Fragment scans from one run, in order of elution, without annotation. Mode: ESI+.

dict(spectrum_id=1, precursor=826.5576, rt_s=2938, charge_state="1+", mzs=[104.107,120.966,125.000,184.073,222.013,305.980,306.981,339.289,340.293,367.320,368.323], intensities=[7,11,5,100,11,8,4,5,4,4,5])

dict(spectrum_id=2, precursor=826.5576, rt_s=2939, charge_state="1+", mzs=[184.021,221.977,306.054,459.359,460.347,468.528,487.384,488.290,522.120,526.575,544.453,545.152,564.248,565.111,569.315,623.695,627.560,641.747,645.791,685.585,723.700,725.606,728.491,739.800,763.806,767.520,797.141,808.661], intensities=[12,8,13,22,20,6,12,11,8,7,7,8,10,7,6,10,100,8,7,8,7,17,13,9,8,11,11,56])

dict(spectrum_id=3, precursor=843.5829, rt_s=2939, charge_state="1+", mzs=[116.071,120.966,184.073,185.077,222.013,252.269,264.268,282.279,504.513,520.509,661.424], intensities=[3,2,100,3,13,5,47,5,2,4,28])

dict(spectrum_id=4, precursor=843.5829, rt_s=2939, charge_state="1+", mzs=[183.909,222.033,264.200,282.228,502.479,503.146,504.591,520.527,564.158,661.524,662.541,682.582,743.697,746.554,785.607,786.628,826.839], intensities=[5,2,66,3,91,6,14,100,4,26,3,10,7,2,5,3,3])

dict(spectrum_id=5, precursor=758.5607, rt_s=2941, mzs=[184.054,185.029,186.082,699.623], intensities=[100,22,13,2])

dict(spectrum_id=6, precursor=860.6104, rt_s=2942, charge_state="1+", mzs=[120.966,184.073,185.077,186.078,207.998,262.051,653.550,675.531], intensities=[4,100,15,6,34,15,4,7])

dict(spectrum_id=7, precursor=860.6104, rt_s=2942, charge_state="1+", mzs=[184.070,185.124,207.950,228.793,433.259,475.286,502.313,520.518,576.135,578.389,582.282,601.533,604.292,618.869,653.765,665.227,675.667,676.674,677.746,717.528,759.650,761.504,780.456,814.773,823.454,842.748,843.651,846.608], intensities=[15,21,61,11,9,22,11,38,13,32,6,15,9,17,100,10,43,29,19,22,30,37,15,28,53,58,26,18])

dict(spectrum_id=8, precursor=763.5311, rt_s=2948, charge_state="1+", mzs=[184.073,185.077,325.158,578.521,604.539,665.455], intensities=[100,15,5,7,3,22])

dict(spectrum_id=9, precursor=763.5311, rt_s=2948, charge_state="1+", mzs=[183.990,185.016,577.503,578.555,604.644,622.560,626.608,665.469], intensities=[17,3,11,100,8,3,6,43])

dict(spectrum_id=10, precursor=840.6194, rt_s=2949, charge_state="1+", mzs=[184.089,238.012,463.449,499.314,502.496,551.536,556.226,557.585,560.371,582.528,616.411,641.452,655.710,657.733,668.582,699.712,720.466,721.650,739.589,740.240,742.588,766.649,768.660,781.745,797.598,822.742,823.537,826.343], intensities=[100,93,5,4,5,5,5,3,5,3,5,5,32,4,6,7,3,4,61,4,6,5,4,7,3,15,8,4])

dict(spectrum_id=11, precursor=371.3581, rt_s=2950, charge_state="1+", mzs=[184.160,204.252,294.273,353.198,357.978,362.186], intensities=[11,50,72,100,8,88])

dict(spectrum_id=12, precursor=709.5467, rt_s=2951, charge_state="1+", mzs=[125.000,184.073,185.077,186.077,187.081], intensities=[2,100,35,29,4])

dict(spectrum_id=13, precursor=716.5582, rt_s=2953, mzs=[184.010,185.052,573.571,575.608,699.447], intensities=[100,4,2,29,2])

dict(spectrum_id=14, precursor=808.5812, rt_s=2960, mzs=[184.076,185.064,186.086,221.969,264.169,264.951,482.399,505.177,525.140,526.369,527.339,604.915,623.681,625.539,650.594,667.750,679.539,687.169,703.786,707.638,710.544,721.544,748.925,749.616,762.643,781.667,790.605,793.510], intensities=[100,24,7,3,3,3,18,8,13,9,5,4,8,11,5,5,3,4,3,5,21,5,7,18,6,3,17,6])

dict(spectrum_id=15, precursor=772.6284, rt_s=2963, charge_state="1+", mzs=[184.143,184.799,332.041,383.840,414.313,475.226,482.129,486.358,511.537,515.349,544.526,553.188,554.134,556.516,611.692,622.869,631.784,648.975,649.576,675.863,681.521,713.384,716.577,729.542,747.320,754.445,760.097,767.785], intensities=[100,6,3,8,4,6,4,6,9,8,6,8,9,5,6,14,11,10,14,9,5,21,7,8,3,11,8,5])

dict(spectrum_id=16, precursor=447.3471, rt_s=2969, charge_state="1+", mzs=[127.045,141.096,148.925,203.810,249.173,288.040,289.125,306.339,307.163,429.309], intensities=[6,81,2,4,4,7,100,2,16,5])

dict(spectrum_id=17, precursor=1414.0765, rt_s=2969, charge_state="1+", mzs=[706.586,707.584,708.597,720.555,721.580,722.610,889.588,890.652,891.697,1354.072,1355.056], intensities=[80,100,28,13,15,4,4,7,3,3,2])

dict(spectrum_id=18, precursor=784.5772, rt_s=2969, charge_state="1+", mzs=[184.036,185.044,186.018,262.131,577.575,725.633], intensities=[100,26,11,5,2,6])

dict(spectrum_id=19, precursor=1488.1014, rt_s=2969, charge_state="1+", mzs=[706.551,720.567,782.554,783.678,796.578,889.659,965.706,966.599,967.735,1429.147], intensities=[75,10,100,3,14,5,7,2,2,5])

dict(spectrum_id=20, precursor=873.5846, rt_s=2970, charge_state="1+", mzs=[184.116,283.038,284.240,292.311,440.094,501.368,575.351,589.770,590.789,591.756,592.612,613.664,614.376,629.441,632.408,688.727,689.768,690.860,710.635,711.482,725.058,729.540,730.453,772.620,779.633,787.547,854.745,855.725], intensities=[9,36,27,12,10,7,7,18,9,40,9,100,11,30,8,29,12,15,12,23,10,17,17,15,13,19,9,20])

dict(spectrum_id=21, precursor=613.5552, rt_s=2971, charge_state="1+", mzs=[131.023,133.097,143.074,157.034,161.175,169.108,171.129,175.159,183.219,185.099,187.136,191.232,201.162,203.159,215.200,241.210,252.841,269.178,287.151,291.344,325.156,361.114,381.355,475.539,507.691,557.455,561.529,571.617], intensities=[4,4,3,5,4,4,15,6,6,8,6,4,18,23,4,6,4,100,15,7,7,4,24,3,4,6,7,5])

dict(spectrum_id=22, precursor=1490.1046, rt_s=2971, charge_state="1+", mzs=[706.640,707.588,708.536,720.588,721.603,722.543,782.636,783.604,784.650,796.617,797.626,798.750,889.614,890.706,965.747,966.792,1430.194,1431.103], intensities=[68,69,14,10,11,3,77,100,24,10,15,4,4,5,3,6,6,3])

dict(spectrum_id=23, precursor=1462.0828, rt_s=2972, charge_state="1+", mzs=[706.537,707.406,720.670,756.576,757.606,770.595,889.667,939.683,941.630,1403.126], intensities=[77,2,10,100,3,16,6,8,3,5])

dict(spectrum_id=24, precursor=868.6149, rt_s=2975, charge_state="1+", mzs=[258.085,319.305,361.196,471.227,487.449,508.699,577.396,584.174,586.476,607.681,627.741,636.373,667.224,683.598,685.471,686.572,691.817,707.317,728.737,770.666,803.978,808.792,810.105,833.350,836.558,847.466,849.839,851.647], intensities=[11,8,17,9,24,11,7,29,20,7,21,7,15,9,56,7,8,7,39,12,6,100,35,13,12,30,7,26])

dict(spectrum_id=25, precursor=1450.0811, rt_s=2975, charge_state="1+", mzs=[690.675,691.611,694.562,703.736,704.531,706.538,707.661,708.713,720.647,721.821,741.705,742.718,743.742,744.611,745.522,746.715,758.722,830.690,889.663,927.848,928.826,929.723,930.949,1096.334,1390.237,1391.182], intensities=[3,2,2,3,3,96,5,2,12,2,6,4,8,100,3,5,12,3,9,4,3,4,2,5,3,5])

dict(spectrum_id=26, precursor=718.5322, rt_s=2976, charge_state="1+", mzs=[183.965,185.039,462.346,675.433,718.534], intensities=[100,5,2,5,11])

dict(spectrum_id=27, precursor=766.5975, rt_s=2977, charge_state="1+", mzs=[184.030,583.545,623.551,624.565,625.566,668.522,669.635,707.481,708.715,739.444,748.798,749.690], intensities=[24,12,9,11,100,53,2,96,14,2,2,6])

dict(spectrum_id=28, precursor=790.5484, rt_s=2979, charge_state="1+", mzs=[184.020,603.553,604.592,605.574,649.549,692.451,731.605,772.638], intensities=[33,10,17,100,17,19,5,9])

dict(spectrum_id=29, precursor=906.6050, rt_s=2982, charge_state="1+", mzs=[183.976,355.129,388.179,422.187,490.353,500.354,502.374,520.269,614.443,625.278,663.459,688.616,715.544,749.332,756.449,757.390,776.076,824.523,827.608,846.527,847.600,848.424,870.716,873.699,888.645,889.700,892.268,902.281], intensities=[6,10,6,9,8,11,12,5,6,7,12,14,6,5,6,7,12,8,10,49,100,15,8,7,30,6,7,11])

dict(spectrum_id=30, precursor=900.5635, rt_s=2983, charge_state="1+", mzs=[184.079,282.964,283.892,297.003,313.201,496.368,508.277,576.590,616.623,618.559,637.774,638.994,640.120,640.735,657.275,706.596,715.668,732.689,754.877,760.660,777.764,802.599,813.536,814.422,841.702,857.543,864.827,882.729], intensities=[12,34,10,5,6,5,6,8,8,12,5,13,29,100,7,13,20,6,11,7,5,9,8,5,14,7,5,24])

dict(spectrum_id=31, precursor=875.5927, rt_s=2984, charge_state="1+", mzs=[293.134,346.689,353.199,455.146,506.359,549.657,560.805,567.372,613.622,689.702,691.335,730.135,733.379,777.818,788.503,791.531,817.525,820.519,839.752,844.747,846.651,857.688], intensities=[25,13,58,12,39,69,16,24,64,26,31,38,41,7,45,14,50,24,48,100,49,40])

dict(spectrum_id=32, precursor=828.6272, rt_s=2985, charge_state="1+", mzs=[184.071,185.078,305.947,450.266,479.220,500.205,524.335,543.265,560.494,614.686,645.632,646.533,673.812,679.539,714.011,729.868,735.740,738.381,743.808,768.599,769.605,772.605,783.814,792.732,796.273,807.285,809.305,810.823], intensities=[61,2,10,11,3,4,2,3,3,3,24,10,4,3,4,3,2,3,3,9,100,11,4,9,4,3,3,11])

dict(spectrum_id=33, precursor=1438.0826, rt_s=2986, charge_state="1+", mzs=[706.573,707.595,720.599,730.696,731.779,732.597,733.567,746.589,889.715,915.666,1379.074], intensities=[89,6,14,3,5,100,2,17,7,7,5])

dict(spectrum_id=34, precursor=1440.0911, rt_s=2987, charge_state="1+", mzs=[706.587,707.611,708.616,720.599,721.600,722.617,732.602,733.614,734.620,746.606,747.643,748.711,889.692,890.743,915.674,916.781,917.751,1380.091,1381.157], intensities=[76,87,19,11,15,4,74,100,30,9,13,4,4,6,4,7,3,6,4])

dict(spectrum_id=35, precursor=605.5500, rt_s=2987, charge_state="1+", mzs=[133.117,135.044,137.143,149.013,151.139,163.140,164.163,165.065,239.203,247.196,249.143,251.115,263.218,265.253,267.201,268.052,275.275,293.279,294.320,297.294,319.214,320.378,321.219,322.230,341.312,349.357,531.418,549.521], intensities=[5,9,14,5,13,7,6,13,39,15,10,8,5,78,45,5,11,100,5,7,11,4,30,13,8,51,56,22])

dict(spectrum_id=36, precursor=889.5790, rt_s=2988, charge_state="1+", mzs=[262.079,283.050,285.043,374.770,396.401,478.069,485.354,551.563,565.502,591.539,619.279,623.028,629.656,638.313,640.314,647.635,659.758,661.427,681.661,691.582,706.363,721.594,727.884,768.323,853.623,870.871,871.828,872.764], intensities=[13,45,19,9,11,14,18,10,22,10,20,15,100,17,10,18,13,31,16,11,91,16,13,40,24,77,86,27])

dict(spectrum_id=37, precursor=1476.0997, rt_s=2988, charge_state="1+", mzs=[706.564,720.651,732.613,744.574,768.695,769.756,770.573,771.673,784.579,889.604,953.673,1417.047], intensities=[86,11,14,14,2,4,100,3,15,6,7,7])

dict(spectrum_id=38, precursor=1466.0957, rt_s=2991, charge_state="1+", mzs=[706.588,707.627,732.661,733.609,734.610,746.635,747.663,748.728,760.621,818.712,915.669,916.676,917.758,1406.104,1407.215], intensities=[4,2,95,100,29,12,17,5,3,3,5,9,2,3,2])

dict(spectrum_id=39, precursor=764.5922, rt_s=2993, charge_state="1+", mzs=[95.086,125.000,184.073,185.077,327.157,339.289,340.292,345.166,624.505,667.455], intensities=[3,2,100,13,8,5,5,2,16,56])

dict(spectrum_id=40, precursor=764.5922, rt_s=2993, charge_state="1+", mzs=[184.035,623.537,624.553,667.494,707.672], intensities=[10,6,78,100,4])

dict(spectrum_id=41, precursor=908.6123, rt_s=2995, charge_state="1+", mzs=[279.751,388.062,426.500,444.268,530.298,539.475,540.434,557.384,686.956,703.714,728.590,737.760,784.371,832.416,847.820,849.531,851.509,862.216,872.773,890.860], intensities=[13,5,10,15,28,15,26,17,11,26,46,44,11,17,47,100,22,18,14,22])

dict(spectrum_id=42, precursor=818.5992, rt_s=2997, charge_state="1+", mzs=[183.956,521.340,553.949,596.454,668.230,677.557,773.147,800.769,814.238], intensities=[61,100,16,13,18,35,52,84,20])

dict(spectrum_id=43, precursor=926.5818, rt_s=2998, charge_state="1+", mzs=[237.165,255.266,262.998,264.311,283.192,315.180,341.360,342.264,345.266,401.180,481.197,547.225,567.153,584.597,587.327,603.330,644.725,666.536,692.070,732.633,764.748,787.819,850.128,860.428,883.574,896.969,908.654,909.479], intensities=[15,19,20,18,47,18,32,16,45,18,32,19,26,32,28,22,19,70,22,100,22,30,16,28,17,31,60,23])

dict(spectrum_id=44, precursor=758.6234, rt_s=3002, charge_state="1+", mzs=[125.000,184.073,185.077,186.077,264.268,520.508], intensities=[3,100,10,4,19,4])

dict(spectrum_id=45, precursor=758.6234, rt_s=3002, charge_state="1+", mzs=[183.991,185.074,186.066,502.551,520.532,538.542,682.548,683.461,699.553,700.644,758.628], intensities=[70,11,5,3,5,12,100,3,8,87,3])

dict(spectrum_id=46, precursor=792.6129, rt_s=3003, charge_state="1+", mzs=[183.978,185.003,605.656,607.632,609.573,651.628,694.525,733.549,734.661,774.732,775.604], intensities=[34,4,7,12,23,9,13,100,14,7,3])

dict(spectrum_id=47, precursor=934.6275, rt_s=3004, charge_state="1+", mzs=[256.216,287.063,310.372,327.350,351.077,476.798,498.398,551.449,628.289,629.716,640.482,669.176,670.539,677.128,687.799,718.799,751.687,772.557,788.526,819.051,874.742,876.619,880.949,892.514,902.656,915.720,916.731,927.196], intensities=[9,19,9,8,8,9,9,9,12,100,12,10,9,9,10,21,11,8,20,11,26,10,12,13,20,12,37,16])

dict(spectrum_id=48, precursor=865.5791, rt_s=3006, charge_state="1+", mzs=[327.973,516.718,600.024,621.254,748.713,815.546,820.418,830.647,848.800], intensities=[14,9,10,7,19,9,21,20,100])

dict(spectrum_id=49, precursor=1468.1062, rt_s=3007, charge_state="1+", mzs=[125.000,184.073,185.077,186.077], intensities=[4,100,22,10])

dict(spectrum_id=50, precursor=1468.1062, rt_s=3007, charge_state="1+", mzs=[732.696,733.626,734.608,735.626,736.717,746.674,747.656,748.756,749.625,750.631,916.608,917.699,918.696,1407.963,1409.177], intensities=[33,77,100,62,19,5,13,17,11,3,4,6,4,3,5])

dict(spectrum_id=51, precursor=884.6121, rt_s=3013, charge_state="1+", mzs=[184.077,264.260,283.205,515.272,542.571,588.644,596.719,602.582,603.288,685.633,705.481,743.945,823.795,824.971,835.895,867.232,867.884], intensities=[100,39,49,12,14,7,31,29,41,25,37,35,19,24,11,30,18])

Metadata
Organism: Homo sapiens
Acquired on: LTQ Orbitrap Velos
Strain: Calu-3
Treatment: pandemic H1N1 influenza virus (Cal04)
Method: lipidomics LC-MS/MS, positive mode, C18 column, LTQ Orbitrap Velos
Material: cultured lung cells, lipid extract
Time: 12 h
Extract: MPLEx chloroform/methanol, organic phase (lipids)
Title: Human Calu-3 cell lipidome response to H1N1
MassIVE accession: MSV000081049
